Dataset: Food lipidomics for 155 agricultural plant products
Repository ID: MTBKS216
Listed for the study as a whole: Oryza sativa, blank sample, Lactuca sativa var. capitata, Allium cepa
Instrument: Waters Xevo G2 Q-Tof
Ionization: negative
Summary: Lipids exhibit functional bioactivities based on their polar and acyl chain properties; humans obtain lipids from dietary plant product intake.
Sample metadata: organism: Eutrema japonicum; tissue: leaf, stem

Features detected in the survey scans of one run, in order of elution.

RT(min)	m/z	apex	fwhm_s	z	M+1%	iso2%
7.18	698.477	5.1e2	4	-	-	-
7.18	755.434	5.2e2	3	-	-	-
7.18	673.485	2.1e2	2	-	-	-
7.19	106.043	4.4e2	2	-	-	-
7.19	136.052	3.3e2	2	-	-	-
7.20	187.941	2.2e2	2	-	-	-
7.20	1424.947	1.7e2	2	-	-	-
7.21	1449.962	1.8e2	3	-	-	-
7.21	299.202	5.7e2	5	-	-	-
7.21	199.802	3.6e2	1	-	-	-
7.21	116.928	3.4e2	2	-	-	-
7.21	789.407	2.7e2	2	-	-	-
7.22	754.431	5.3e2	2	-	-	-
7.22	758.475	4.8e2	2	-	-	-
7.22	694.457	4.0e2	5	-	-	-
7.22	123.056	2.8e2	2	-	-	-
7.22	1447.954	2.3e2	3	-	-	-
7.22	699.492	2.2e2	2	-	-	-
7.22	770.394	1.6e2	4	-	-	-
7.22	737.437	1.7e2	2	-	-	-
7.23	756.445	1.7e2	2	-	-	-
7.23	142.882	3.4e2	2	-	-	-
7.23	144.883	2.8e2	2	-	-	-
7.24	755.426	3.9e2	3	-	-	-
7.24	1449.939	5.0e2	2	-	-	-
7.24	197.810	3.3e2	2	-	-	-
7.25	698.476	3.4e2	2	-	-	-
7.25	148.053	1.7e2	2	-	-	-
7.25	732.446	3.6e2	7	-	-	-
7.25	769.373	1.7e2	1	-	-	-
7.25	699.507	2.4e2	2	-	-	-
7.25	822.535	1.9e2	3	-	-	-
7.26	197.806	3.8e2	3	-	-	-
7.26	160.051	2.3e2	2	-	-	-
7.26	694.449	3.9e2	2	-	-	-
7.26	776.412	2.1e2	2	-	-	-
7.26	127.051	1.6e2	2	-	-	-
7.26	199.810	1.6e2	4	-	-	-
7.27	698.487	3.5e2	7	-	-	-
7.27	300.200	2.1e2	3	-	-	-
7.27	734.462	1.9e2	2	-	-	-
7.27	145.052	1.7e2	2	-	-	-
7.27	767.431	1.4e2	2	-	-	-
7.28	322.710	5.4e2	3	-	-	-
7.28	299.203	4.8e2	5	-	-	-
7.28	286.756	2.5e2	1	-	-	-
7.28	485.286	2.2e2	4	-	-	-
7.28	121.044	1.9e2	4	-	-	-
7.29	146.877	1.7e2	3	-	-	-
7.29	102.934	2.9e2	2	-	-	-
7.30	789.387	4.2e2	2	-	-	-
7.30	142.885	3.1e2	1	-	-	-
7.30	137.032	2.0e2	2	-	-	-
7.31	201.950	1.7e2	2	-	-	-
7.31	324.721	1.5e2	1	-	-	-
7.32	754.416	4.6e2	3	-	-	-
7.32	692.442	6.3e2	7	-	-	-
7.33	758.452	4.4e2	1	-	-	-
7.33	101.933	4.3e2	2	-	-	-
7.33	756.441	3.5e2	2	-	-	-
7.33	182.835	3.2e2	2	-	-	-
7.33	755.431	2.7e2	2	-	-	-
7.33	672.473	3.7e2	3	-	-	-
7.33	955.757	2.0e2	3	-	-	-
7.33	187.944	1.6e2	3	-	-	-
7.34	144.883	5.5e2	1	-	-	-
7.34	134.040	2.0e2	4	-	-	-
7.35	136.054	1.7e2	2	-	-	-
7.35	786.039	3.7e2	2	2	85	-
7.35	123.055	2.5e2	6	-	-	-
7.36	159.979	4.8e2	2	-	-	-
7.36	221.842	2.3e2	1	-	-	-
7.37	507.515	5.1e2	3	-	-	-
7.37	134.035	1.6e2	3	-	-	-
7.37	698.469	2.7e2	2	-	-	-
7.37	1449.962	2.5e2	2	-	-	-
7.37	938.519	1.8e2	1	-	-	-
7.37	127.050	1.6e2	2	-	-	-
7.38	245.948	1.7e2	3	-	-	-
7.38	671.469	5.8e2	1	-	-	-
7.38	153.867	1.5e2	3	-	-	-
7.38	732.449	3.5e2	1	-	-	-
7.39	142.884	4.0e2	2	-	-	-
7.39	786.030	3.4e2	2	-	-	-
7.39	322.716	2.7e2	3	-	-	-
7.39	822.536	2.4e2	2	-	-	-
7.39	756.432	3.0e2	4	-	-	-
7.39	138.022	2.1e2	2	-	-	-
7.39	107.025	2.0e2	3	-	-	-
7.41	159.976	3.5e2	2	-	-	-
7.41	694.459	6.2e2	6	-	-	-
7.41	195.811	5.0e2	2	-	-	-
7.41	937.534	1.9e2	2	-	-	-
7.42	706.476	1.7e2	2	-	-	-
7.42	320.715	2.3e2	2	-	-	-
7.42	109.046	1.8e2	3	-	-	-
7.42	795.388	1.7e2	2	-	-	-
7.42	138.016	1.4e2	2	-	-	-
7.43	109.038	5.5e2	1	-	-	-
7.43	187.945	2.4e2	1	-	-	-
7.43	699.503	1.7e2	2	-	-	-
7.43	769.366	3.7e2	2	-	-	-
7.43	786.539	3.3e2	1	-	-	-
7.43	733.456	1.6e2	3	-	-	-
7.44	754.432	4.5e2	6	-	-	-
7.44	121.038	1.9e2	2	-	-	-
7.44	180.837	5.1e2	2	-	-	-
7.44	144.884	3.6e2	2	-	-	-
7.44	753.423	2.1e2	1	-	-	-
7.44	761.454	1.9e2	1	-	-	-
7.44	706.501	1.7e2	2	-	-	-
7.44	698.485	1.7e2	2	-	-	-
7.45	148.053	2.1e2	2	-	-	-
7.46	786.533	3.9e2	1	-	-	-
7.46	667.439	1.6e2	5	-	-	-
7.46	727.412	1.6e2	2	-	-	-
7.47	319.225	1.7e2	3	-	-	-
7.47	123.061	1.6e2	2	-	-	-
7.47	938.534	1.4e2	4	-	-	-
7.47	299.202	4.6e2	4	-	-	-
7.47	737.432	1.7e2	2	-	-	-
7.47	1573.070	2.7e2	3	-	-	-
7.48	756.454	2.1e2	3	-	-	-
7.48	1575.083	1.6e2	3	-	-	-
7.48	694.437	4.3e2	2	-	-	-
7.48	320.715	3.3e2	2	-	-	-
7.49	729.423	1.4e2	3	-	-	-
7.49	322.719	3.7e2	4	-	-	-
7.49	159.973	1.5e2	4	-	-	-
7.50	758.463	4.3e2	2	-	-	-
7.50	136.052	2.4e2	3	-	-	-
7.50	698.489	2.9e2	3	1	60	-
7.50	201.960	1.9e2	3	-	-	-
7.50	732.440	2.5e2	4	-	-	-
7.51	786.017	5.0e2	2	-	-	-
7.51	796.393	1.6e2	3	-	-	-
7.51	673.478	2.9e2	4	-	-	-
7.52	182.843	1.8e2	3	-	-	-
7.52	694.462	3.5e2	3	-	-	-
7.52	938.532	2.7e2	2	-	-	-
7.52	969.773	2.3e2	4	1	36	-
7.53	754.429	3.0e2	2	-	-	-
7.53	759.432	2.5e2	2	-	-	-
7.53	779.543	1.6e2	3	-	-	-
7.54	943.758	2.1e2	3	-	-	-
7.54	693.458	7.1e2	3	-	-	-
7.54	786.530	4.8e2	3	-	-	-
7.55	1573.083	3.2e2	2	-	-	-
7.56	673.480	3.6e2	2	-	-	-
7.56	727.421	2.9e2	1	-	-	-
7.56	1573.058	2.7e2	3	-	-	-
7.56	672.476	2.0e2	2	-	-	-
7.56	1595.052	1.6e2	2	-	-	-
7.57	199.805	2.4e2	3	-	-	-
7.57	187.934	2.3e2	2	-	-	-
7.57	758.467	2.2e2	2	-	-	-
7.57	667.437	2.0e2	2	-	-	-
7.57	755.417	1.7e2	2	-	-	-
7.58	195.815	2.7e2	1	-	-	-
7.58	101.932	3.4e2	1	-	-	-
7.58	789.396	2.4e2	3	-	-	-
7.59	754.440	6.3e2	3	-	-	-
7.59	197.806	3.9e2	7	-	-	-
7.60	758.455	3.3e2	1	-	-	-
7.60	121.042	1.5e2	3	-	-	-
7.60	780.445	1.4e2	2	-	-	-
7.60	789.408	2.3e2	1	-	-	-
7.60	219.848	1.7e2	3	-	-	-
7.60	144.882	4.8e2	5	-	-	-
7.60	1574.063	2.4e2	3	-	-	-
7.60	777.386	1.6e2	2	-	-	-
7.61	670.449	6.6e2	2	-	-	-
7.61	187.940	1.7e2	4	-	-	-
7.61	299.205	3.5e2	3	-	-	-
7.61	101.935	2.4e2	2	-	-	-
7.61	793.438	1.7e2	3	-	-	-
7.62	320.721	3.4e2	1	-	-	-
7.62	324.716	2.4e2	3	-	-	-
7.62	754.428	4.6e2	3	-	-	-
7.62	115.920	1.5e2	2	-	-	-
7.62	1575.058	3.2e2	4	-	-	-
7.63	148.050	1.6e2	2	-	-	-
7.63	671.473	4.5e2	1	-	-	-
7.63	732.442	3.5e2	3	-	-	-
7.63	786.530	2.4e2	2	-	-	-
7.63	107.025	1.8e2	1	-	-	-
7.64	182.836	1.8e2	2	-	-	-
7.65	769.367	1.6e2	2	-	-	-
7.66	157.928	2.9e2	2	-	-	-
7.66	195.809	3.8e2	2	-	-	-
7.66	197.809	3.8e2	3	-	-	-
7.66	732.456	3.4e2	2	1	21	-
7.66	761.449	1.7e2	2	-	-	-
7.67	754.438	5.7e2	4	-	-	-
7.68	756.439	3.7e2	1	-	-	-
7.69	146.967	4.0e2	1	-	-	-
7.69	795.386	1.4e2	2	-	-	-
7.69	755.441	2.0e2	2	-	-	-
7.69	130.040	1.8e2	3	-	-	-
7.70	787.547	3.2e2	4	-	-	-
7.70	299.201	4.7e2	6	-	-	-
7.70	786.044	3.9e2	1	-	-	-
7.71	793.426	3.9e2	2	-	-	-
7.71	694.457	3.8e2	3	-	-	-
7.72	786.543	3.6e2	2	-	-	-
7.72	107.025	2.0e2	3	-	-	-
7.72	187.942	2.2e2	2	-	-	-
7.72	142.879	2.4e2	2	-	-	-
7.72	1574.058	2.2e2	2	-	-	-
7.72	300.198	2.1e2	2	-	-	-
7.72	101.934	1.6e2	3	-	-	-
7.73	697.476	6.3e2	9	-	-	-
7.73	698.498	2.2e2	2	-	-	-
7.73	144.882	3.9e2	3	-	-	-
7.73	769.368	1.5e2	2	-	-	-
7.74	787.541	3.1e2	3	-	-	-
7.74	139.010	2.1e2	2	-	-	-
7.74	322.718	2.2e2	5	-	-	-
7.74	786.526	2.0e2	2	-	-	-
7.74	734.446	2.0e2	2	-	-	-
7.74	759.451	1.5e2	3	-	-	-
7.75	219.848	3.8e2	2	-	-	-
7.75	195.806	2.2e2	3	-	-	-
7.75	696.468	6.3e2	21	-	-	-
7.75	738.425	3.5e2	2	-	-	-
7.75	199.803	2.6e2	4	-	-	-
7.76	197.809	6.0e2	6	-	-	-
7.76	195.811	3.9e2	3	-	-	-
7.76	123.061	2.4e2	1	-	-	-
7.76	754.442	2.4e2	3	-	-	-
7.78	121.043	2.4e2	3	-	-	-
7.78	776.403	1.9e2	1	-	-	-
7.78	286.753	1.7e2	3	-	-	-
7.78	324.716	1.6e2	2	-	-	-
7.79	1575.087	2.8e2	1	1	53	-
7.79	221.848	1.4e2	2	-	-	-
7.79	787.042	3.9e2	5	-	-	-
7.80	863.693	6.0e2	2	-	-	-
7.80	320.720	3.8e2	2	-	-	-
7.80	787.547	3.1e2	2	-	-	-
7.80	300.206	1.7e2	2	-	-	-
7.80	133.041	1.6e2	1	-	-	-
7.80	776.397	1.5e2	3	-	-	-
7.81	753.424	2.4e2	1	-	-	-
7.81	780.424	3.7e2	1	-	-	-
7.81	109.037	2.7e2	3	-	-	-
7.81	732.453	2.2e2	2	-	-	-
7.81	938.560	1.6e2	3	-	-	-
7.81	144.881	5.7e2	4	-	-	-
7.81	199.810	2.4e2	3	-	-	-
7.82	197.804	4.9e2	3	-	-	-
7.82	322.714	4.2e2	3	-	-	-
7.82	667.446	2.2e2	3	-	-	-
7.82	694.456	5.2e2	3	-	-	-
7.82	795.396	1.8e2	3	-	-	-
7.83	187.947	1.6e2	2	-	-	-
7.84	195.808	3.6e2	3	-	-	-
7.84	732.439	2.9e2	2	-	-	-
7.84	123.056	2.2e2	3	-	-	-
7.84	751.626	2.1e2	4	-	-	-
7.84	756.450	4.1e2	2	-	-	-
7.84	672.454	3.0e2	3	-	-	-
7.84	146.965	1.9e2	3	-	-	-
7.84	201.957	1.5e2	4	-	-	-
7.84	197.809	3.9e2	3	-	-	-
7.84	187.940	3.0e2	1	-	-	-
7.84	320.715	2.9e2	2	-	-	-
7.84	159.977	1.6e2	5	-	-	-
7.85	116.927	2.0e2	2	-	-	-
7.85	733.452	1.9e2	2	-	-	-
7.85	734.525	2.6e2	2	-	-	-
7.85	769.401	1.7e2	3	-	-	-
7.86	698.489	2.6e2	2	-	-	-
7.86	318.719	1.6e2	3	-	-	-
7.87	121.040	1.9e2	2	-	-	-
7.87	159.981	1.7e2	2	-	-	-
7.88	101.936	2.7e2	1	-	-	-
7.88	788.548	2.0e2	2	-	-	-
7.88	146.879	1.4e2	2	-	-	-
7.89	197.805	3.0e2	2	-	-	-
7.89	319.230	1.8e2	4	-	-	-
7.89	822.528	1.8e2	1	-	-	-
7.89	753.414	1.6e2	2	-	-	-
7.89	109.041	7.0e2	4	-	-	-
7.89	755.441	3.5e2	2	-	-	-
7.89	138.017	1.7e2	2	-	-	-
7.90	320.718	5.6e2	2	-	-	-
7.90	137.008	2.0e2	1	-	-	-
7.91	750.626	6.2e2	2	-	-	-
7.91	754.431	3.9e2	6	-	-	-
7.91	1575.100	2.3e2	2	-	-	-
7.91	299.203	6.0e2	2	1	21	-
7.91	769.390	2.5e2	2	-	-	-
7.92	732.453	3.3e2	3	-	-	-
7.93	697.486	5.3e2	3	-	-	-
7.93	698.480	3.3e2	1	-	-	-
7.93	320.714	3.1e2	2	-	-	-
7.93	758.453	2.1e2	3	-	-	-
7.93	755.420	1.6e2	3	-	-	-
7.94	322.710	3.8e2	2	-	-	-
7.94	318.720	1.8e2	2	-	-	-
7.94	138.017	1.7e2	2	-	-	-
7.94	737.437	1.7e2	4	-	-	-
7.95	219.842	2.0e2	2	-	-	-
7.95	141.936	1.6e2	3	-	-	-
7.95	197.808	3.3e2	5	-	-	-
7.95	794.055	1.9e2	2	-	-	-
7.95	795.409	1.7e2	2	-	-	-
7.96	197.805	3.4e2	2	-	-	-
7.96	694.453	2.9e2	2	-	-	-
7.96	698.495	3.5e2	2	-	-	-
7.97	144.881	5.4e2	2	-	-	-
7.97	109.039	5.1e2	6	-	-	-
7.97	776.420	1.8e2	3	-	-	-
7.97	219.844	1.8e2	2	-	-	-
7.97	102.935	1.6e2	3	-	-	-
7.97	199.805	3.6e2	5	-	-	-
7.97	195.812	3.1e2	1	-	-	-
7.97	485.286	1.8e2	4	-	-	-
7.98	732.432	2.5e2	3	-	-	-
7.98	102.931	2.5e2	2	-	-	-
7.98	286.756	1.8e2	2	-	-	-
7.99	322.718	2.8e2	3	-	-	-
7.99	758.469	2.4e2	3	-	-	-
7.99	697.476	5.5e2	2	1	41	-
7.99	197.810	5.2e2	1	-	-	-
7.99	144.877	4.1e2	3	-	-	-
8.00	971.793	3.0e2	3	-	-	-
8.01	755.426	2.3e2	2	-	-	-
8.01	146.966	1.9e2	2	-	-	-
8.01	299.198	6.0e2	3	-	-	-
8.01	758.454	2.3e2	3	-	-	-
8.02	671.474	5.5e2	2	-	-	-
8.02	732.447	3.9e2	2	-	-	-
8.02	195.811	3.5e2	3	-	-	-
8.02	101.934	2.5e2	4	-	-	-
8.02	324.712	1.5e2	2	-	-	-
8.02	767.419	2.6e2	1	-	-	-
8.02	219.848	1.9e2	4	-	-	-
8.02	255.824	2.0e2	2	-	-	-
8.03	139.004	2.7e2	1	-	-	-
8.03	760.468	1.7e2	2	-	-	-
8.03	199.800	2.4e2	2	-	-	-
8.04	670.465	6.3e2	2	-	-	-
8.04	124.057	1.8e2	2	-	-	-
8.04	300.200	1.6e2	2	-	-	-
8.04	144.883	3.3e2	2	-	-	-
8.04	121.040	3.0e2	2	-	-	-
8.04	756.445	1.8e2	3	-	-	-
8.04	156.981	1.6e2	2	-	-	-
8.04	754.434	4.2e2	4	-	-	-
8.05	320.719	3.3e2	2	-	-	-
8.06	787.029	1.6e2	2	-	-	-
8.06	146.964	2.0e2	2	-	-	-
8.07	221.838	1.5e2	2	-	-	-
8.07	694.458	4.8e2	2	-	-	-
8.07	719.464	2.1e2	2	-	-	-
8.07	737.421	1.7e2	3	-	-	-
8.08	671.457	5.4e2	3	-	-	-
8.08	320.710	3.6e2	2	-	-	-
8.08	146.879	2.1e2	1	-	-	-
8.09	755.427	1.8e2	4	-	-	-
8.09	322.713	4.9e2	5	-	-	-
8.09	197.807	3.2e2	5	-	-	-
8.10	698.482	2.8e2	1	-	-	-
8.10	134.040	4.6e2	2	-	-	-
8.10	795.396	1.7e2	2	-	-	-
8.10	123.057	1.5e2	2	-	-	-
8.11	322.719	3.3e2	4	-	-	-
8.11	124.052	2.9e2	2	-	-	-
8.12	199.806	2.4e2	3	-	-	-
8.12	698.479	2.8e2	2	-	-	-
8.13	758.456	2.4e2	2	-	-	-
8.13	134.897	1.9e2	2	-	-	-
8.13	106.037	5.3e2	1	-	-	-
8.13	148.052	3.2e2	1	-	-	-
8.13	219.846	2.4e2	4	-	-	-
8.13	121.037	1.5e2	3	-	-	-
8.13	144.880	2.5e2	3	-	-	-
8.14	180.843	6.9e2	2	-	-	-
8.14	699.491	1.7e2	2	-	-	-
8.14	697.472	6.0e2	6	-	-	-
8.14	324.716	2.1e2	3	-	-	-
8.14	146.968	1.9e2	3	-	-	-
8.15	792.370	4.0e2	2	-	-	-
8.15	733.446	1.6e2	3	-	-	-
8.16	787.036	1.5e2	2	-	-	-
8.16	756.443	2.9e2	3	-	-	-
8.16	727.408	6.4e2	1	-	-	-
8.16	109.041	5.8e2	9	-	-	-
8.16	195.808	2.6e2	2	-	-	-
8.16	101.931	1.9e2	3	-	-	-
8.16	127.054	1.8e2	2	-	-	-
8.17	127.050	2.6e2	5	-	-	-
8.17	673.478	2.0e2	3	-	-	-
8.17	146.962	1.5e2	3	-	-	-
8.17	159.978	3.3e2	1	-	-	-
8.17	219.842	2.4e2	2	-	-	-
8.18	754.409	4.3e2	1	-	-	-
8.18	142.885	2.7e2	3	-	-	-
